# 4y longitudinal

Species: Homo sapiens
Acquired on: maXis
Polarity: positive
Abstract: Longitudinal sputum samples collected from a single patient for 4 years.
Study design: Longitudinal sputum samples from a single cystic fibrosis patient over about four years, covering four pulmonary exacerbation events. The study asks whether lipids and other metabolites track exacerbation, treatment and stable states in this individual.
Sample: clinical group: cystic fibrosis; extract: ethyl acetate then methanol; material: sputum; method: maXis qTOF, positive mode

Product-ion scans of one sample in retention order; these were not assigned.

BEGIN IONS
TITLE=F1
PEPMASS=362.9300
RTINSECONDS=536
300.8863 100
158.9635 79
226.9524 52
278.9064 36
294.9380 32
251.1747 30
229.2011 28
252.1693 28
261.1571 26
320.2987 23
253.0739 23
359.2457 22
199.0911 21
361.1759 20
END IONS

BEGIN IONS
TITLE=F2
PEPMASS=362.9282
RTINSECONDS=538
158.9657 100
226.9562 68
300.8914 44
361.2591 26
232.0573 26
361.1863 25
243.1060 24
149.0192 23
361.1571 23
359.2533 17
272.9164 15
358.7216 14
158.9884 9
END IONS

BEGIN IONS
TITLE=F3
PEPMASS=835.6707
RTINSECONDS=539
835.6636 100
361.2742 37
768.5870 35
184.0790 32
766.5886 25
523.2081 24
566.8793 24
226.9529 23
537.8445 23
770.6257 23
705.6796 22
255.9250 22
468.2435 22
745.4423 22
764.5486 21
832.7094 21
498.9103 20
500.3781 20
796.6584 19
832.6172 19
430.9225 18
767.5641 18
END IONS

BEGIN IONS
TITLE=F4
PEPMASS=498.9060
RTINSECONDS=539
158.9658 100
226.9537 95
496.3083 66
390.8707 61
497.3015 61
496.3661 54
341.3161 48
496.3971 48
328.9113 45
441.3380 45
450.8376 42
362.2622 41
222.9085 39
162.9451 38
185.0758 38
373.2383 38
400.3511 31
402.8438 31
497.1734 29
322.8684 24
492.2025 23
451.4379 21
END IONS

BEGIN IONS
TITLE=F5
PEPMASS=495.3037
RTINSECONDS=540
495.3024 100
226.9535 11
493.3300 11
242.0800 11
246.9159 10
493.2304 10
156.9299 9
186.1305 9
158.9663 8
254.2912 8
314.2017 7
337.1995 7
441.1457 6
420.8521 6
491.9597 5
475.3632 2
END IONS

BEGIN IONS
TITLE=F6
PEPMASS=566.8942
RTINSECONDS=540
226.9555 100
390.8578 30
158.9677 29
156.9847 26
230.9308 26
156.9523 25
565.3565 25
425.3634 24
426.3162 24
307.2381 21
564.6118 20
361.2818 19
406.2262 19
502.4815 19
321.9107 19
322.8684 19
339.2345 19
104.1076 18
199.1023 18
337.2909 18
140.9561 17
184.9865 17
END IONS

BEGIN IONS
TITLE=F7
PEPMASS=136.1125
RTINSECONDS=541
121.0883 100
136.1149 67
106.0667 50
120.0818 44
119.0679 21
105.0581 16
107.0705 15
118.0646 14
93.0747 14
108.0658 13
108.0803 13
122.0881 13
132.0882 11
134.0943 10
103.0483 9
123.0200 7
106.1010 3
END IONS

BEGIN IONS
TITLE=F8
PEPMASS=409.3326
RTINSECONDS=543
264.2677 100
184.0746 75
185.0731 43
147.1184 40
299.2258 39
242.9230 36
322.8791 34
324.1140 34
118.0732 32
269.0668 32
335.1706 32
339.2272 32
140.9608 31
176.9947 31
344.8785 31
264.0047 30
379.1209 30
292.8942 30
314.2088 28
109.1027 27
158.9659 26
216.1472 26
END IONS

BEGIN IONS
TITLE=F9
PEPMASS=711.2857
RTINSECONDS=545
643.2936 100
644.3047 45
184.0724 23
337.2823 22
646.2966 16
527.4594 16
392.8743 14
558.7537 13
661.3110 13
645.3087 13
651.4780 13
279.1192 13
670.4858 13
146.9830 13
284.9850 13
353.2693 11
430.9185 11
662.2557 11
127.1489 10
459.9175 10
462.8458 10
643.3807 10
END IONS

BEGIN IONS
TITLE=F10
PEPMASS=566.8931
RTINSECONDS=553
226.9522 100
158.9651 28
245.1366 12
247.9176 12
184.0619 11
209.0841 11
104.1117 11
362.9236 9
341.8678 9
90.9771 8
251.0896 8
135.0830 8
564.4314 8
301.1361 7
237.1111 7
279.8978 7
310.9576 7
146.9878 7
532.5406 6
534.2780 6
390.9022 6
565.3593 6
END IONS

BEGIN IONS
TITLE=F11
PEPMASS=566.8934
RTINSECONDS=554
226.9538 100
158.9648 67
227.0279 30
119.0940 25
125.9980 25
294.9414 24
362.8572 23
564.4416 23
371.1534 22
470.3647 22
478.3228 21
104.1036 21
227.9434 21
350.2347 20
184.0727 20
223.1314 20
482.1913 19
159.9636 19
231.1819 18
298.9126 18
361.1721 17
288.9159 16
END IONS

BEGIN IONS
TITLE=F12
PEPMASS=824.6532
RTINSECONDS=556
184.0746 100
185.0754 41
763.5781 27
822.6323 19
820.6313 18
824.6584 15
232.9221 15
613.0101 15
146.9836 14
754.5497 13
550.7709 13
265.9615 13
283.2875 13
756.5831 12
152.0961 12
672.7801 12
783.5124 12
158.9633 12
761.5723 12
681.5905 11
621.7727 11
774.6245 11
END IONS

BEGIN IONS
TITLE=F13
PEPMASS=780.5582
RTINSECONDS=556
780.5612 100
721.4843 80
361.2739 69
184.0724 61
722.4920 60
146.9836 44
639.5902 43
599.5027 41
121.0983 36
362.2778 33
597.4831 33
723.4972 30
778.5789 27
637.5552 25
575.5065 23
389.3059 21
208.9488 19
226.9482 19
690.8704 19
774.9901 19
365.2571 18
442.9031 18
END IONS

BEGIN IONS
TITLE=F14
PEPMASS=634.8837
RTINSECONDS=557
226.9523 100
158.9633 57
318.2114 25
264.1599 25
159.1164 24
417.3076 23
294.9448 22
362.9336 21
157.8037 21
405.3362 21
227.8833 21
614.6471 21
200.9534 20
167.1895 19
390.8654 19
309.9056 18
363.9232 18
295.1191 18
426.2463 18
227.2318 17
311.1436 17
575.3738 17
END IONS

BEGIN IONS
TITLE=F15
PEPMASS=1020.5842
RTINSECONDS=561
884.6155 100
885.6266 64
886.6072 40
661.5542 19
780.5571 19
147.9837 16
941.6179 16
270.9767 15
887.5916 15
807.2652 15
820.6310 15
441.2962 14
974.5858 14
818.6043 14
370.9541 14
635.3492 14
226.9559 13
906.6056 13
399.1971 13
799.8072 13
662.5527 13
838.8148 12
END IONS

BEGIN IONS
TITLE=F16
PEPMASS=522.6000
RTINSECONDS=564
522.5990 100
271.3339 6
301.2086 4
270.3236 4
254.2816 3
240.9202 3
264.2667 3
340.3094 3
251.0990 2
519.0420 2
520.8618 2
518.2080 2
420.8235 2
480.5103 1
END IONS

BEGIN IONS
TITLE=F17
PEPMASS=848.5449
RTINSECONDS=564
780.5512 100
184.0736 69
781.5652 64
782.5537 46
783.5681 34
810.6049 34
787.5586 29
500.8322 27
721.4467 26
782.5927 22
781.9700 20
648.7935 20
846.6286 20
158.9608 19
369.1738 19
829.7725 19
654.7280 19
663.5777 19
836.6892 19
396.9100 18
777.5630 18
362.9292 18
END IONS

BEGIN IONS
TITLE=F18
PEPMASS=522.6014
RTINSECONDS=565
522.5988 100
270.3193 10
212.9493 6
227.9073 6
338.8461 5
237.0988 5
325.8721 5
393.1601 5
412.8393 5
271.2815 5
307.2277 4
362.8647 4
322.8665 4
403.2513 4
391.1698 4
300.8978 4
481.1736 3
254.2912 3
384.8270 3
149.0410 3
503.2313 3
340.7097 3
END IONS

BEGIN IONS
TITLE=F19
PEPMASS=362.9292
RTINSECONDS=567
226.9501 100
158.9651 64
300.8909 26
222.1247 22
227.9614 22
159.9661 20
361.1948 20
322.0928 16
361.1570 16
251.1243 16
361.3386 16
318.1368 14
346.1571 11
229.8313 8
END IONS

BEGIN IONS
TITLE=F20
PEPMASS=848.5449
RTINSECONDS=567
780.5569 100
781.5583 59
184.0745 46
782.5580 27
226.9521 22
116.0663 16
263.2389 15
510.3280 15
624.7997 14
146.9757 14
692.7863 13
415.8817 13
336.0712 13
440.2391 13
548.8203 13
607.6951 12
638.4562 12
546.3706 12
811.6251 12
697.5150 12
721.4904 12
783.5845 12
END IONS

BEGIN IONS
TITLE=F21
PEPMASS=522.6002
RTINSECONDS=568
522.5996 100
488.8378 12
150.1315 11
519.7359 11
322.8576 10
419.8361 9
519.3640 9
217.0816 8
493.3423 8
413.2842 8
366.8944 8
480.5234 7
226.9488 7
282.3136 7
502.2897 6
200.9544 5
519.6815 5
452.2586 5
297.7851 5
518.9105 4
482.5367 4
519.4774 3
END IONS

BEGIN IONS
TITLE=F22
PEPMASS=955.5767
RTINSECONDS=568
955.5660 100
204.0897 41
265.9615 41
472.3350 40
158.9643 39
953.5908 39
227.9674 39
820.5341 38
638.8002 37
870.7401 37
566.9293 36
683.8369 36
935.7217 36
770.6857 35
788.6906 35
441.3129 33
498.8916 32
780.5523 32
735.7530 32
780.6127 31
317.0586 30
818.6254 30
END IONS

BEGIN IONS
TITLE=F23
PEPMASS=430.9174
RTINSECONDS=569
158.9669 100
159.9698 52
226.9594 34
204.0271 28
366.1439 28
178.9089 28
294.9482 27
349.1815 25
429.3129 24
161.0200 23
229.9701 23
356.1893 20
322.8719 19
383.3020 19
429.3459 15
END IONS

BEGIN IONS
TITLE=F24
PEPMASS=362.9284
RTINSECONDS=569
158.9647 100
226.9520 68
90.9790 40
218.9270 20
361.2199 20
135.0507 19
161.0225 19
150.0291 16
303.1910 16
233.0831 16
296.1560 15
361.1570 15
240.0560 14
300.8875 14
357.8100 9
END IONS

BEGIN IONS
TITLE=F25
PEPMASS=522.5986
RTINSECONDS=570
522.6003 100
230.9429 10
322.8862 10
515.4481 9
340.3057 9
356.8206 9
226.9509 8
176.0719 8
322.8541 8
455.2006 8
462.3578 7
480.5103 7
226.2608 7
177.1139 7
221.9231 7
420.8194 7
140.9631 7
357.2831 7
255.1297 6
309.1353 6
460.8037 6
385.1686 6
END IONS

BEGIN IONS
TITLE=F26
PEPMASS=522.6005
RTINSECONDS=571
522.6002 100
480.4972 7
345.2505 7
137.0517 6
387.1652 6
482.3356 5
269.3117 5
141.9549 5
320.8689 5
123.0465 5
150.1242 5
309.1598 5
167.1175 4
239.2488 4
519.4728 4
384.2943 4
219.0978 3
413.2600 3
390.2729 3
517.8094 2
387.2866 2
339.7589 1
END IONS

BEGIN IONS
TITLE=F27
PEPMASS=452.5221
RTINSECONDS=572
452.5201 100
228.2680 13
206.9886 11
214.2466 11
90.9771 11
242.2976 10
315.1867 9
435.3296 9
186.2228 9
287.8682 9
270.3121 8
356.7191 8
385.1882 8
281.1111 7
287.0820 7
384.2884 7
215.2528 6
410.8240 5
408.0132 4
END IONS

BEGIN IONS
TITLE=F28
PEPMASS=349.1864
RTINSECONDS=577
349.1834 100
281.4716 43
239.1688 40
241.2138 26
END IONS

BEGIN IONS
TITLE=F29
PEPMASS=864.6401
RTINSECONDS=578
540.5414 100
541.5385 54
796.5222 42
522.5297 35
796.6165 31
521.5069 27
794.5023 20
523.5273 19
709.7511 19
754.7684 18
542.5471 17
502.8876 17
704.7283 17
797.5397 17
541.5764 17
381.2902 16
842.7100 16
265.9582 16
794.6318 16
146.9854 15
387.2945 15
505.5734 15
END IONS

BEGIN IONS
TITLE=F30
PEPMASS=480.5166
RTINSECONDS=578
480.5202 100
312.3313 21
315.2291 17
270.3156 16
322.8676 15
162.9406 14
251.1211 14
158.9684 14
303.1667 13
301.1361 13
256.2733 12
439.3376 12
298.8816 11
262.9064 11
276.9555 11
478.5273 10
415.8817 10
230.9245 10
441.3129 9
308.9114 9
326.3644 9
273.1170 8
END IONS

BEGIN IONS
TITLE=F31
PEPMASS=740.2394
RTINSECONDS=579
699.2174 100
700.2244 85
701.2213 72
717.2094 44
335.0723 43
603.5314 43
683.5299 36
226.9547 35
217.1960 34
408.9101 33
404.9837 32
146.9830 31
702.2191 30
683.4823 27
738.5547 26
526.8197 26
339.2895 25
184.0741 25
602.5009 25
252.1250 25
294.9380 25
382.2974 24
END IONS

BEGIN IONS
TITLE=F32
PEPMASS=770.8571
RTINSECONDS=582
184.0762 100
226.9525 64
768.5755 25
430.9202 23
362.9297 20
185.0789 17
768.6039 17
164.0098 14
709.5350 13
768.5027 12
711.5378 11
731.5082 10
590.8025 9
220.2098 8
542.8547 8
150.1340 8
244.9808 8
587.5101 8
632.5831 8
355.2284 8
705.4206 8
691.2053 8
END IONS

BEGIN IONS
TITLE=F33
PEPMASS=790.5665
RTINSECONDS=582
184.0750 100
788.6147 16
605.5485 12
185.0795 8
226.9522 7
730.4872 5
787.6094 5
446.9078 5
729.4819 5
729.4918 4
790.5670 4
186.0800 4
621.7727 4
146.9828 4
362.9311 4
136.1083 3
372.8923 3
606.5616 3
158.9629 3
341.3014 3
787.2381 3
243.9508 3
END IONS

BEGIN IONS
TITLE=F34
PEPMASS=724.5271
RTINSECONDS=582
164.0129 100
724.5369 77
585.5289 66
682.4843 58
561.5427 48
681.4875 45
184.0709 44
583.5167 43
586.5329 40
156.1903 39
543.4976 37
679.4701 36
226.9565 35
593.7883 33
526.7877 32
556.8360 30
443.2675 29
116.1135 29
200.9544 29
397.2788 29
121.1005 28
708.7758 27
END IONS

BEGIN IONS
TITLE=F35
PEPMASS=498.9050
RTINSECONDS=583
226.9547 100
158.9664 74
250.1696 14
496.5706 14
237.1080 13
437.3439 13
465.8349 12
497.2799 12
90.9759 12
136.0540 12
254.2753 12
478.5361 12
159.9586 12
108.9468 11
389.1806 11
244.2680 11
299.9182 11
183.0750 11
154.0907 10
416.0969 10
278.1358 10
285.1463 10
END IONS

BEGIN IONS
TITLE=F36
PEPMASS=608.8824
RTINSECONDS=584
200.9528 100
226.9548 82
404.9281 76
336.9311 33
271.9801 26
202.9909 22
265.9539 21
135.0021 21
267.2678 21
406.9485 21
181.1198 20
270.9911 20
607.3320 20
404.8275 19
437.3625 19
606.3907 19
158.9655 18
197.9722 18
481.4705 18
606.6897 17
606.9398 17
337.9198 17
END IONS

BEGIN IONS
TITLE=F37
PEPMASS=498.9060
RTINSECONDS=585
158.9649 100
226.9534 49
496.5435 31
227.9524 18
230.9308 14
459.4183 14
261.0799 12
362.8193 12
497.3687 12
187.1120 12
221.1115 10
121.0611 10
344.8439 10
326.0625 10
468.3253 8
314.8511 8
254.2880 7
478.5491 6
227.7842 6
223.0987 5
231.1002 5
323.1831 5
END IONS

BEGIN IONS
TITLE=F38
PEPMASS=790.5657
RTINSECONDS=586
184.0748 100
605.5574 16
185.0772 15
788.6143 14
730.4961 9
606.5550 8
729.4866 8
243.9429 6
466.5353 6
790.5622 6
786.5833 5
363.9346 5
265.2544 5
682.8016 4
787.6003 4
226.9498 4
158.9633 4
152.1550 4
333.2096 4
185.1381 4
603.5345 4
725.5673 4
END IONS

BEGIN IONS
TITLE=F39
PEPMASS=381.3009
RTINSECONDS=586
259.1498 100
245.1351 83
107.9685 82
174.9539 62
344.1974 56
134.9998 54
321.1399 54
315.2137 53
140.9608 43
121.9606 41
176.0640 41
217.0992 41
158.9633 40
342.2275 40
343.2270 40
227.1838 35
336.2609 35
324.1212 34
297.3422 32
316.2193 32
229.8493 19
242.0150 19
END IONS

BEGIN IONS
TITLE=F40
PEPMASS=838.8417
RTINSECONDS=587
430.9162 100
184.0749 60
226.9511 59
362.9263 41
498.9065 35
653.5633 30
778.5555 30
566.8964 27
835.6855 26
835.6127 23
777.5561 22
836.6217 22
836.6470 22
573.3562 20
835.5301 20
836.6693 19
834.4858 18
496.9161 17
647.7902 16
366.9097 16
639.8016 15
84.0597 15
END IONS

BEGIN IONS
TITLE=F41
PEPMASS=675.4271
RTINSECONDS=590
675.4254 100
184.0747 94
226.9561 37
336.9236 33
200.9520 31
404.9105 20
542.8408 17
467.5461 17
125.0014 14
266.9751 14
466.5390 14
437.2585 13
406.9606 13
503.5037 13
228.9601 13
268.7633 13
301.1395 12
318.1758 12
673.5298 12
158.9736 12
265.9633 12
401.9415 12
END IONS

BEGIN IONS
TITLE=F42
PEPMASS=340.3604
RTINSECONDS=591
340.3629 100
135.1193 42
187.1855 33
201.2028 29
200.2075 27
338.2016 26
135.0021 22
267.1702 22
268.3067 17
242.2441 16
186.1848 16
125.0281 6
END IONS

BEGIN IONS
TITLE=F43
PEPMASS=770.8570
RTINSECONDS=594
184.0750 100
226.9519 39
430.9166 31
768.5789 26
362.9310 23
164.0093 22
729.4836 12
200.9559 11
731.4994 10
630.5725 10
432.8500 9
150.1299 9
294.9386 9
490.3145 9
729.5320 8
730.5154 8
163.1458 8
462.2166 8
628.5002 8
163.9679 8
314.2723 8
616.7897 8
END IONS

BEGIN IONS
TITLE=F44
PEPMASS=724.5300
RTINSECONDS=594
164.0100 100
722.5612 90
724.5279 80
681.4905 59
561.5265 48
682.4939 44
679.4669 39
680.4825 34
279.2689 30
120.9673 30
146.0000 28
184.0786 27
339.2947 27
265.2601 26
585.5240 26
562.5341 23
337.2777 23
149.1334 18
586.5410 18
625.5119 18
294.9380 17
182.0213 16
END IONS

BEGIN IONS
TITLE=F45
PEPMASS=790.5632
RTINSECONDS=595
184.0751 100
788.6260 18
185.0773 13
605.5508 9
788.5713 8
226.9521 7
606.5560 6
729.4832 6
786.6045 5
466.5330 5
749.5068 5
146.9816 4
722.5515 4
651.5356 4
186.0787 4
362.9129 4
583.5275 3
158.9734 3
314.8829 3
341.3024 3
730.4773 3
267.2730 3
END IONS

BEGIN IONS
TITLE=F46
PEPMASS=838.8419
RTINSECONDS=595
430.9163 100
362.9285 60
836.6262 50
226.9513 39
835.5734 34
709.5337 32
294.9383 31
655.5914 30
768.5601 28
776.5623 27
699.7603 26
208.0064 26
771.5222 26
695.6316 24
807.5593 24
835.5350 22
835.6627 22
365.2989 20
362.2708 19
726.5723 19
566.8674 19
589.8666 18
END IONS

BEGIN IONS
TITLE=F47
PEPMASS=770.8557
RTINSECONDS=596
430.9162 100
184.0706 65
768.5640 36
634.8646 35
767.5737 34
242.9261 34
362.9264 31
226.9548 29
431.9169 28
569.8970 26
214.9784 24
629.5564 22
625.8088 22
145.9978 21
504.3123 21
631.5637 20
431.9489 19
501.8884 19
679.8406 19
185.0731 19
384.2923 19
381.2980 18
END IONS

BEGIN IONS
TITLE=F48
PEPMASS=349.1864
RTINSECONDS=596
349.1823 100
212.2181 28
255.2600 27
318.1190 24
93.0714 22
215.0368 21
173.1397 18
237.1601 12
277.1443 5
END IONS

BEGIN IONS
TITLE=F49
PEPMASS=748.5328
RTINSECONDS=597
184.0748 100
164.0098 65
746.5110 50
748.5302 41
226.9542 31
361.2718 20
707.5060 18
336.9275 18
200.9539 16
605.5607 15
167.9753 14
705.4828 14
125.1015 13
210.9790 13
361.1116 13
146.9830 12
149.1361 12
441.2544 12
541.9185 11
201.9659 11
709.4009 11
459.2562 11
END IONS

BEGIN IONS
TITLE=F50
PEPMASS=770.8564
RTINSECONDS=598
184.0744 100
226.9514 63
362.9313 37
430.9141 28
630.5701 19
158.9633 17
164.0090 17
146.9789 15
768.5857 14
629.5540 13
185.0816 13
466.5326 13
709.5303 12
731.5079 11
376.8922 11
548.8016 10
227.9554 10
631.5806 10
331.1747 10
767.5764 10
194.9984 10
242.9261 10
END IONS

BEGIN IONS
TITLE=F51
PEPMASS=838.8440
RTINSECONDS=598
430.9232 100
226.9510 88
498.9001 69
362.9288 64
208.0060 46
836.6118 41
566.8840 39
776.6064 38
770.5208 34
835.7023 34
836.6695 34
777.5339 31
146.9833 30
749.5029 29
768.5775 29
266.1173 28
364.9338 26
556.8782 26
835.6251 26
769.5685 26
834.5743 26
295.1704 25
END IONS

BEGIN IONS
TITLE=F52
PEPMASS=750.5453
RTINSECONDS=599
164.0097 100
361.2797 96
184.0750 95
748.5223 92
611.5399 89
707.4995 72
362.2823 58
158.9651 55
705.4811 55
748.5831 54
750.5378 52
587.5284 45
392.2953 43
626.5110 43
390.2768 42
185.0773 40
295.9368 36
709.3819 35
147.1181 35
514.9106 35
165.1628 33
270.9772 33
END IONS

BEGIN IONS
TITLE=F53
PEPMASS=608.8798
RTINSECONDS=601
200.9540 100
336.9278 37
270.9823 36
268.9428 35
226.9572 31
222.1959 28
132.9863 26
265.9617 22
284.2933 22
508.8589 21
164.0801 20
129.9854 19
201.9685 19
161.0251 19
158.9633 17
290.2876 17
446.9204 17
165.0860 17
606.4388 17
426.8588 16
135.0021 16
329.1785 16
END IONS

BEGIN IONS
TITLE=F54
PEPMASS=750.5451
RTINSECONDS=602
184.0746 100
164.0087 64
750.5516 55
747.5074 34
361.2780 32
387.2904 31
705.4901 30
611.5458 27
707.4979 27
392.2957 24
748.5283 21
226.9557 20
625.5450 19
287.2405 18
352.9103 17
546.8989 16
441.2502 16
111.1200 15
307.3102 15
746.5057 15
185.1354 15
362.2824 15
END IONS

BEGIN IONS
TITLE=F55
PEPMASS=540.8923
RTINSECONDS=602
200.9550 100
158.9633 51
129.9866 26
538.6111 25
226.9519 20
323.3513 20
537.6344 20
537.5999 19
268.9395 18
302.8654 18
498.3056 18
270.9871 18
362.8534 18
538.3016 18
134.9998 17
538.3708 17
509.2899 16
466.9438 15
538.6479 15
380.3309 14
524.8254 14
264.2667 14
END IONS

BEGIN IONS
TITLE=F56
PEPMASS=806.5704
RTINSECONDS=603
806.5740 100
749.5161 63
625.5129 62
747.4900 58
184.0728 40
623.4952 38
226.9544 37
605.5588 35
751.5437 33
362.2798 31
742.5652 31
361.3064 30
164.0112 29
750.5828 29
200.9536 27
603.5292 26
362.9520 25
146.0002 24
146.9845 23
150.9813 22
438.8872 22
626.5131 22
END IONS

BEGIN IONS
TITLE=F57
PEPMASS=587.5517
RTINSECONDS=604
587.5520 100
289.9147 25
478.7886 23
384.1558 22
519.1236 21
554.7950 21
465.3840 19
404.9236 18
585.5742 18
244.9792 17
523.4722 17
385.1916 17
294.9311 16
519.2613 16
278.8998 15
540.4786 15
198.0870 14
585.8760 14
226.9568 14
361.2780 14
478.3402 13
585.4377 13
END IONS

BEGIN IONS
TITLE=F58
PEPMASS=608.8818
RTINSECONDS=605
200.9538 100
135.0021 75
226.9499 42
158.9643 35
201.9632 33
336.9231 30
202.9965 28
338.8497 26
255.1170 25
605.7930 25
290.1588 24
265.9615 24
133.0827 23
100.0839 22
218.9329 22
129.9877 22
270.9801 21
161.1690 21
407.1734 20
450.1702 20
606.4348 20
140.1397 19
END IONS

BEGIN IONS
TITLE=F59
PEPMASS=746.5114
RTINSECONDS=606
184.0748 100
746.5090 83
200.9518 53
336.9291 45
605.5482 38
705.4888 35
270.9803 32
226.9514 32
404.9178 31
587.5391 30
129.9885 27
572.8274 25
605.5638 25
706.4952 24
743.8239 23
120.9669 23
134.9998 23
267.2581 23
268.9755 23
731.8444 22
361.2818 22
146.9878 22
END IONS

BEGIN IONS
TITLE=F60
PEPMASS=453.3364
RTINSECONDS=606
187.0378 100
188.0578 27
301.1430 27
232.9221 27
150.0291 26
287.1325 23
385.3074 22
249.1633 20
249.0722 20
383.2397 19
205.1202 19
223.0987 18
129.9877 18
385.1746 18
242.9230 16
413.2802 12
331.1783 11
451.3152 10
317.8706 10
273.0808 5
END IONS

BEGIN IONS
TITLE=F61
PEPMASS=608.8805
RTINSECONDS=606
200.9549 100
336.9304 68
265.9662 62
226.9556 43
576.3719 31
404.9316 29
606.3821 27
158.9695 26
337.9345 24
339.1392 23
284.3034 22
328.3233 22
159.9686 21
179.0766 21
285.3009 20
300.3181 20
268.9493 20
270.9767 20
556.8360 20
464.5172 19
257.9380 18
321.1969 17
END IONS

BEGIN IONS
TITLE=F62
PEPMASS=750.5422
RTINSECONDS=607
184.0745 100
164.0057 72
361.2784 69
709.3832 59
705.4951 56
748.5276 52
226.9519 48
611.5336 45
707.5093 45
746.4999 40
750.5406 39
392.2939 37
709.5040 34
135.1219 33
387.2915 31
747.5209 31
111.0844 28
105.0744 27
237.1479 26
390.3201 26
589.5621 26
606.5328 26
END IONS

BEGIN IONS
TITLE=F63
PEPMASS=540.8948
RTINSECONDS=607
200.9518 100
135.0053 53
158.9667 48
282.2735 31
129.9911 30
270.9800 30
538.6083 28
336.9218 28
538.6479 27
381.2941 26
202.9994 25
268.9559 25
191.0252 24
381.2319 24
466.8750 23
525.3043 23
255.2823 22
201.9572 21
301.2155 21
388.8823 21
537.5953 21
226.9559 21
END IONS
